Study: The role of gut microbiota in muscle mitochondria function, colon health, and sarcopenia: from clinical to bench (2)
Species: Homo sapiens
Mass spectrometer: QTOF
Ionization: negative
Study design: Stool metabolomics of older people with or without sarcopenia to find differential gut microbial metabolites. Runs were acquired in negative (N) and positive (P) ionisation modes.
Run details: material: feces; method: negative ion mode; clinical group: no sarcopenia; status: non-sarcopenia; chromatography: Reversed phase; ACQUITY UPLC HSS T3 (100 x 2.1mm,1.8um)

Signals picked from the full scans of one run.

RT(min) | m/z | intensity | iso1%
2.69 | 119.053 | 3.1e2 | -
2.70 | 241.108 | 9.6e2 | -
2.70 | 201.835 | 4.7e2 | -
2.70 | 145.862 | 3.9e2 | -
2.70 | 252.087 | 3.7e2 | -
2.70 | 124.891 | 3.3e2 | -
2.72 | 486.111 | 7.0e2 | -
2.72 | 209.949 | 6.7e2 | -
2.72 | 101.061 | 4.5e2 | -
2.73 | 145.051 | 1.2e3 | -
2.73 | 191.056 | 1.0e3 | -
2.73 | 369.118 | 8.6e2 | -
2.73 | 529.097 | 7.4e2 | -
2.73 | 225.043 | 5.4e2 | -
2.73 | 214.880 | 4.0e2 | -
2.73 | 393.893 | 2.6e2 | -
2.73 | 355.102 | 9.1e2 | -
2.73 | 165.056 | 8.1e2 | -
2.73 | 223.843 | 4.5e2 | -
2.73 | 311.113 | 3.9e2 | -
2.73 | 318.078 | 3.7e2 | -
2.73 | 185.082 | 2.9e2 | -
2.74 | 524.181 | 4.3e2 | -
2.75 | 284.124 | 1.3e3 | -
2.75 | 531.113 | 8.8e2 | -
2.76 | 247.059 | 4.7e2 | -
2.77 | 261.053 | 8.8e2 | -
2.77 | 347.926 | 6.8e2 | -
2.77 | 288.072 | 6.5e2 | -
2.77 | 163.076 | 6.1e2 | -
2.77 | 179.071 | 6.0e2 | -
2.77 | 389.912 | 5.9e2 | -
2.77 | 299.148 | 5.8e2 | -
2.77 | 383.903 | 5.0e2 | -
2.77 | 94.030 | 4.7e2 | -
2.77 | 376.960 | 3.4e2 | -
2.78 | 266.103 | 9.4e2 | -
2.78 | 195.139 | 8.6e2 | -
2.78 | 263.052 | 5.7e2 | -
2.78 | 207.066 | 5.7e2 | -
